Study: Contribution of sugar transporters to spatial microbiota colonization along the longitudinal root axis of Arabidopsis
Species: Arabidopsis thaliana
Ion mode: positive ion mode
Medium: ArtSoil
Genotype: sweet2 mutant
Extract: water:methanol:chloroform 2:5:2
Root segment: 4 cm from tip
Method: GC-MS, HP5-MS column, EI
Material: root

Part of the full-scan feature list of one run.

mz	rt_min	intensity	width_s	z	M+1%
128.1	12.90	1.7e4	2	-	-
116.1	12.90	1.6e4	2	-	-
157.1	12.90	6.4e3	2	-	-
166.0	12.90	4.9e3	2	-	-
98.1	12.90	3.7e3	2	-	-
211.1	12.90	3.3e3	2	-	-
181.0	12.90	3.1e3	2	-	-
110.0	12.90	2.9e3	3	-	-
255.0	12.90	2.8e3	2	-	-
240.0	12.90	2.4e3	2	-	-
301.1	12.90	2.1e3	2	-	-
85.0	12.90	9.2e3	2	-	-
232.1	12.90	6.9e3	2	-	-
109.1	12.90	4.9e3	2	-	-
188.0	12.90	3.7e3	2	-	-
216.1	12.90	3.6e3	2	-	-
114.0	12.90	2.5e3	2	-	-
316.1	12.90	2.5e3	2	-	-
183.1	12.91	4.6e3	2	-	-
144.0	12.91	2.7e3	2	-	-
233.1	12.91	2.3e3	2	-	-
190.0	12.91	2.1e3	2	-	-
273.1	12.91	3.1e3	2	-	-
145.0	12.91	5.4e3	2	-	-
165.0	12.91	3.8e3	2	-	-
261.1	12.91	3.2e3	2	-	-
171.0	12.91	2.8e3	2	-	-
219.1	12.91	2.5e3	2	-	-
243.0	12.91	2.5e3	2	-	-
203.1	12.91	2.3e3	3	-	-
105.0	12.91	2.2e3	6	-	-
292.2	12.92	1.9e4	2	1	26
221.1	12.92	9.5e3	2	1	25
306.1	12.92	8.8e3	1	1	33
217.1	12.92	7.3e3	2	-	-
288.1	12.92	6.7e3	2	1	26
146.0	12.92	3.2e3	6	-	-
101.0	12.92	3.1e3	2	-	-
205.1	12.92	2.6e3	2	-	-
89.0	12.92	2.4e3	3	-	-
259.1	12.92	2.0e3	2	-	-
275.1	12.92	9.9e3	2	1	30
272.1	12.92	2.2e3	3	-	-
244.0	12.92	2.1e3	2	-	-
322.1	12.95	3.0e3	2	-	-
231.1	12.96	5.5e3	2	-	-
180.1	12.96	3.2e3	2	-	-
111.1	12.96	2.8e3	2	-	-
143.0	12.96	2.6e3	3	-	-
138.1	12.96	2.4e3	2	-	-
96.0	12.96	2.4e3	3	-	-
137.1	12.96	3.9e3	2	-	-
123.1	12.96	3.5e3	2	-	-
82.0	12.96	3.0e3	2	-	-
142.0	12.96	2.3e3	3	-	-
151.0	12.96	2.1e3	3	-	-
160.1	12.97	1.1e4	2	-	-
189.0	12.97	6.9e3	2	-	-
321.1	12.97	5.5e3	2	-	-
99.1	12.97	4.9e3	2	-	-
83.1	12.97	4.1e3	2	-	-
179.2	12.97	3.7e3	2	-	-
98.0	12.97	3.5e3	2	-	-
146.1	12.97	3.4e3	5	-	-
81.0	12.97	2.9e3	2	-	-
154.0	12.97	2.3e3	2	-	-
95.0	12.97	2.2e3	3	-	-
230.1	12.97	7.7e3	2	-	-
102.1	12.97	7.4e3	2	-	-
362.2	12.97	7.1e3	2	1	39
128.0	12.97	6.3e3	2	-	-
258.1	12.97	3.4e3	2	-	-
161.0	12.97	2.9e3	2	-	-
144.1	12.97	2.6e3	2	-	-
232.0	12.97	3.4e3	3	-	-
257.1	12.97	2.8e3	3	-	-
259.1	12.97	2.7e3	3	-	-
245.1	12.98	3.4e3	2	-	-
345.1	12.99	3.9e3	2	1	31
255.0	12.99	3.9e3	2	-	-
309.1	12.99	3.2e3	2	1	34
307.1	13.01	2.9e3	2	1	34
319.1	13.01	2.3e3	3	-	-
114.0	13.02	4.8e3	2	-	-
86.1	13.02	3.2e3	2	-	-
113.0	13.03	6.8e3	2	-	-
85.0	13.03	3.3e3	2	-	-
272.1	13.03	2.9e3	3	-	-
243.1	13.04	1.6e4	2	-	-
117.0	13.04	1.4e4	2	1	15
143.1	13.04	1.3e4	2	1	19
131.0	13.04	1.3e4	2	-	-
101.0	13.04	8.7e3	2	-	-
190.1	13.04	8.4e3	2	-	-
171.1	13.04	7.5e3	2	-	-
142.1	13.04	7.5e3	2	-	-
116.0	13.04	7.0e3	2	-	-
72.1	13.04	6.3e3	3	-	-
81.0	13.04	5.7e3	2	-	-
245.1	13.04	5.6e3	2	-	-
244.1	13.04	5.4e3	2	-	-
177.0	13.04	4.6e3	1	-	-
273.0	13.04	3.9e3	1	-	-
169.0	13.04	3.5e3	2	-	-
135.0	13.04	3.2e3	2	-	-
170.0	13.04	2.8e3	2	-	-
183.0	13.04	2.8e3	2	-	-
199.0	13.04	2.6e3	2	-	-
215.0	13.04	2.6e3	2	-	-
61.0	13.04	2.3e3	2	1	10
89.0	13.04	2.3e3	2	-	-
174.0	13.04	2.1e3	2	-	-
175.0	13.04	2.0e3	2	-	-
161.0	13.04	1.1e4	2	1	13
155.0	13.04	8.0e3	2	-	-
317.1	13.04	7.0e3	1	1	31
332.1	13.04	4.5e3	1	-	-
115.0	13.04	4.4e3	3	-	-
157.0	13.04	4.4e3	2	-	-
231.1	13.04	4.1e3	2	-	-
159.0	13.04	3.7e3	2	-	-
305.1	13.04	3.0e3	2	-	-
132.0	13.04	2.7e3	2	-	-
173.0	13.04	2.1e3	2	-	-
261.1	13.04	5.9e3	2	-	-
262.1	13.04	2.7e3	2	1	21
99.0	13.04	2.2e3	2	-	-
260.1	13.05	1.9e4	2	-	-
128.1	13.05	4.6e3	2	-	-
70.0	13.05	2.7e3	4	-	-
242.1	13.06	6.5e3	3	-	-
207.0	13.08	1.1e4	2	1	22
295.1	13.08	9.5e3	2	-	-
281.0	13.08	6.7e3	2	-	-
369.1	13.08	4.9e3	1	1	36
296.1	13.08	3.5e3	1	-	-
355.0	13.08	2.9e3	2	1	36
282.0	13.08	2.3e3	2	-	-
297.0	13.08	2.1e3	2	1	25
341.0	13.08	3.6e3	2	-	-
173.0	13.09	2.2e3	2	-	-
217.1	13.09	1.1e4	2	-	-
191.1	13.09	6.9e3	2	1	22
157.0	13.09	4.9e3	2	-	-
269.1	13.09	4.3e3	2	1	22
197.1	13.13	4.3e3	3	-	-
416.2	13.18	3.9e3	2	1	38
299.0	13.23	2.3e3	2	1	22
157.1	13.25	1.9e4	2	-	-
190.1	13.25	1.8e4	2	-	-
139.0	13.25	1.1e4	2	-	-
304.1	13.25	1.0e4	2	-	-
113.1	13.25	9.5e3	2	-	-
221.1	13.25	8.9e3	2	1	27
115.0	13.25	7.4e3	2	-	-
132.0	13.25	7.2e3	2	-	-
346.2	13.25	6.2e3	2	-	-
305.1	13.25	5.6e3	2	-	-
255.1	13.25	4.5e3	2	-	-
260.1	13.25	4.0e3	2	-	-
161.0	13.25	3.5e3	2	-	-
288.1	13.25	3.5e3	2	-	-
135.0	13.25	3.4e3	3	-	-
347.2	13.25	3.1e3	2	1	31
257.1	13.25	3.0e3	2	1	30
84.0	13.25	2.9e3	3	-	-
256.1	13.25	2.4e3	1	-	-
188.1	13.26	1.7e4	2	-	-
344.2	13.26	1.5e4	2	-	-
100.0	13.26	1.4e4	2	-	-
211.1	13.26	1.2e4	2	-	-
345.2	13.26	1.1e4	2	-	-
329.1	13.26	1.0e4	2	-	-
230.1	13.26	9.3e3	2	-	-
301.1	13.26	8.9e3	2	1	28
72.1	13.26	7.7e3	2	-	-
202.1	13.26	7.4e3	2	-	-
245.1	13.26	7.4e3	2	-	-
419.2	13.26	7.3e3	2	1	39
291.1	13.26	7.2e3	2	-	-
244.1	13.26	6.8e3	2	-	-
200.1	13.26	6.7e3	2	-	-
422.2	13.26	6.5e3	2	1	39
158.0	13.26	6.4e3	2	-	-
434.2	13.26	5.1e3	2	1	43
214.1	13.26	4.9e3	1	-	-
330.1	13.26	4.5e3	1	-	-
119.0	13.26	4.1e3	2	-	-
112.0	13.26	4.1e3	2	-	-
212.1	13.26	4.0e3	2	-	-
279.1	13.26	4.0e3	2	1	25
231.1	13.26	3.9e3	2	-	-
331.1	13.26	3.4e3	2	-	-
163.0	13.26	3.3e3	2	1	20
201.1	13.26	3.2e3	2	-	-
246.1	13.26	3.2e3	2	-	-
292.1	13.26	3.1e3	2	-	-
215.1	13.26	3.0e3	2	-	-
85.0	13.26	2.3e3	2	-	-
86.0	13.26	2.2e3	3	-	-
81.0	13.26	2.1e3	2	-	-
332.2	13.26	1.9e4	2	1	33
306.2	13.26	7.5e3	2	-	-
278.1	13.26	6.8e3	2	-	-
114.0	13.26	6.8e3	2	-	-
145.0	13.26	5.2e3	2	-	-
159.0	13.26	4.2e3	2	-	-
140.0	13.26	4.1e3	2	-	-
144.0	13.26	3.8e3	2	-	-
99.0	13.26	3.8e3	2	-	-
170.1	13.26	3.2e3	2	-	-
90.0	13.26	3.0e3	2	-	-
271.2	13.26	2.9e3	2	-	-
177.0	13.26	2.7e3	2	-	-
395.1	13.26	2.3e3	2	1	40
141.0	13.26	2.2e3	2	-	-
116.0	13.26	1.3e4	3	-	-
143.0	13.26	5.6e3	3	-	-
175.0	13.26	4.9e3	2	-	-
61.0	13.26	2.7e3	3	-	-
83.0	13.26	2.1e3	2	-	-
102.0	13.27	1.8e4	2	-	-
154.1	13.27	1.5e4	2	-	-
76.0	13.27	1.3e4	3	-	-
89.0	13.27	1.2e4	2	-	-
118.0	13.27	9.5e3	2	-	-
153.0	13.27	6.8e3	2	-	-
160.0	13.27	6.2e3	3	-	-
142.0	13.27	5.2e3	3	-	-
88.0	13.27	3.9e3	3	-	-
87.0	13.27	3.6e3	2	-	-
64.0	13.27	3.1e3	2	-	-
185.1	13.27	6.3e3	2	-	-
93.0	13.27	5.7e3	2	-	-
91.0	13.27	5.5e3	3	-	-
63.0	13.27	5.1e3	2	-	-
62.0	13.27	2.8e3	2	-	-
174.1	13.28	6.8e3	3	-	-
221.1	13.31	8.8e3	2	1	26
475.0	13.31	2.6e3	2	-	-
340.9	13.31	2.1e3	2	-	-
401.0	13.31	3.1e3	2	1	36
355.0	13.31	3.0e3	2	1	37
281.0	13.32	2.9e3	3	-	-
271.2	13.37	2.8e3	2	-	-
295.1	13.39	7.3e3	2	1	31
305.1	13.39	2.2e3	2	-	-
205.1	13.42	8.4e3	2	-	-
217.0	13.42	7.2e3	3	-	-
394.1	13.42	2.7e3	2	1	40
333.1	13.42	2.1e3	2	-	-
206.0	13.42	2.4e3	1	-	-
189.0	13.42	2.0e3	3	-	-
101.0	13.42	4.0e3	2	-	-
116.1	13.43	1.0e4	2	-	-
161.0	13.43	4.7e3	2	1	19
259.1	13.49	8.3e3	2	1	26
349.2	13.49	5.9e3	2	1	37
99.0	13.50	7.2e3	2	-	-
213.1	13.51	3.6e3	2	-	-
174.0	13.51	3.3e3	2	-	-
198.0	13.51	3.1e3	2	-	-
226.0	13.51	2.9e3	2	-	-
341.1	13.51	1.6e4	2	1	32
214.0	13.51	3.9e3	2	-	-
242.1	13.51	2.7e3	2	-	-
270.1	13.51	2.1e3	2	-	-
322.1	13.51	3.7e3	2	-	-
307.1	13.52	1.4e4	2	1	31
293.1	13.52	9.8e3	2	-	-
305.1	13.52	5.7e3	2	-	-
393.1	13.52	5.4e3	2	-	-
294.1	13.52	4.2e3	2	1	26
277.1	13.52	3.4e3	2	-	-
394.2	13.52	1.4e4	2	1	39
319.1	13.52	1.3e4	2	1	34
511.2	13.52	3.9e3	2	1	36
421.1	13.52	2.2e3	2	-	-
306.1	13.52	3.9e3	2	-	-
266.0	13.52	2.0e3	2	-	-
387.1	13.53	3.8e3	1	1	36
315.1	13.53	9.7e3	1	1	25
445.2	13.53	7.0e3	1	1	37
370.1	13.53	5.8e3	2	1	38
256.0	13.53	4.3e3	2	-	-
328.1	13.53	3.0e3	1	-	-
373.0	13.53	2.4e3	1	1	35
314.0	13.53	2.3e3	2	-	-
225.0	13.53	2.0e3	3	-	-
211.0	13.54	6.2e3	3	-	-
240.0	13.55	2.0e3	3	-	-
84.1	13.56	8.8e3	2	-	-
112.0	13.56	7.4e3	2	-	-
70.0	13.56	4.1e3	3	-	-
98.0	13.56	4.0e3	3	-	-
214.1	13.56	3.6e3	2	-	-
212.1	13.56	2.4e3	3	-	-
142.0	13.56	1.9e4	3	-	-
115.0	13.56	1.8e4	2	-	-
188.1	13.56	1.7e4	2	-	-
132.0	13.56	1.5e4	2	-	-
228.1	13.56	1.3e4	2	-	-
272.1	13.56	1.0e4	2	-	-
344.2	13.56	1.0e4	2	-	-
140.0	13.56	9.7e3	2	-	-
83.0	13.56	9.4e3	3	-	-
173.1	13.56	8.6e3	3	-	-
202.1	13.56	4.8e3	2	-	-
86.0	13.56	4.7e3	2	-	-
167.1	13.56	4.3e3	3	-	-
213.0	13.56	3.9e3	3	-	-
329.1	13.56	2.8e3	3	-	-
90.0	13.56	2.4e3	3	-	-
168.0	13.56	2.3e3	3	-	-
144.0	13.56	8.7e3	2	-	-
154.1	13.56	8.4e3	3	-	-
172.0	13.56	8.0e3	2	-	-
102.0	13.56	5.4e3	3	-	-
61.0	13.56	5.1e3	3	-	-
183.0	13.56	4.7e3	3	-	-
118.0	13.56	3.4e3	3	-	-
200.0	13.56	3.3e3	2	-	-
162.1	13.56	3.0e3	2	-	-
244.1	13.57	1.4e4	2	-	-
304.1	13.57	2.6e3	2	-	-
153.0	13.57	5.0e3	3	-	-
241.1	13.57	4.4e3	2	-	-
185.0	13.57	3.9e3	2	-	-
160.0	13.57	3.2e3	3	-	-
113.0	13.57	1.9e4	2	-	-
221.1	13.57	1.9e4	2	1	19
189.1	13.57	1.6e4	2	-	-
101.0	13.57	1.5e4	4	-	-
291.1	13.57	1.4e4	2	-	-
134.0	13.57	1.4e4	3	-	-
159.0	13.57	1.3e4	2	-	-
215.1	13.57	1.3e4	2	-	-
135.0	13.57	8.7e3	2	1	17
99.0	13.57	7.7e3	2	-	-
119.0	13.57	7.5e3	2	1	15
175.0	13.57	6.2e3	2	-	-
242.1	13.57	5.8e3	1	-	-
141.0	13.57	5.6e3	3	-	-
174.0	13.57	5.4e3	3	-	-
190.1	13.57	4.9e3	2	-	-
111.0	13.57	4.4e3	2	-	-
361.1	13.57	3.7e3	2	-	-
161.0	13.57	3.6e3	2	-	-
187.0	13.57	3.2e3	2	-	-
71.0	13.57	2.7e3	3	-	-
97.0	13.57	2.5e3	3	-	-
181.0	13.57	2.4e3	2	-	-
176.0	13.57	2.2e3	3	-	-
317.1	13.58	1.9e4	2	-	-
319.1	13.58	1.6e4	2	1	34
255.1	13.58	1.2e4	2	-	-
207.0	13.58	1.1e4	2	1	23
271.1	13.58	1.0e4	2	-	-
435.2	13.58	1.0e4	2	1	44
177.0	13.58	1.0e4	1	1	18
81.0	13.58	7.2e3	2	-	-
89.0	13.58	6.3e3	2	-	-
360.1	13.58	6.2e3	2	-	-
151.0	13.58	5.9e3	2	-	-
85.0	13.58	4.8e3	3	-	-
270.1	13.58	4.6e3	2	-	-
66.0	13.58	4.3e3	14	-	-
201.1	13.58	3.9e3	2	-	-
239.1	13.58	3.8e3	2	-	-
109.0	13.58	3.7e3	2	-	-
87.0	13.58	3.6e3	3	-	-
67.0	13.58	3.5e3	2	-	-
379.1	13.58	3.3e3	2	1	36
199.0	13.58	3.1e3	2	-	-
405.1	13.58	2.5e3	2	1	41
95.0	13.58	2.4e3	2	-	-
125.0	13.58	2.4e3	2	-	-
265.1	13.58	2.3e3	2	-	-
343.1	13.58	2.4e3	2	-	-
309.1	13.59	2.4e3	2	1	28
253.0	13.59	7.1e3	2	1	26
292.1	13.62	1.9e4	2	1	28
333.1	13.62	4.1e3	2	1	37
277.1	13.62	2.6e3	2	-	-
135.0	13.68	3.0e3	2	-	-
152.0	13.68	5.2e3	2	-	-
140.0	13.68	3.4e3	2	-	-
193.0	13.68	2.7e3	2	-	-
83.0	13.68	2.4e3	3	-	-
199.1	13.68	2.4e3	2	-	-
110.0	13.68	2.3e3	3	-	-
183.0	13.68	2.0e3	2	-	-
258.1	13.68	2.0e3	2	-	-
317.1	13.69	1.4e4	1	1	24
221.0	13.69	1.2e4	2	1	24
201.1	13.69	8.8e3	2	1	20
251.1	13.69	8.0e3	2	1	28
117.0	13.69	7.0e3	3	-	-
104.0	13.69	3.4e3	2	-	-
97.0	13.69	3.0e3	3	-	-
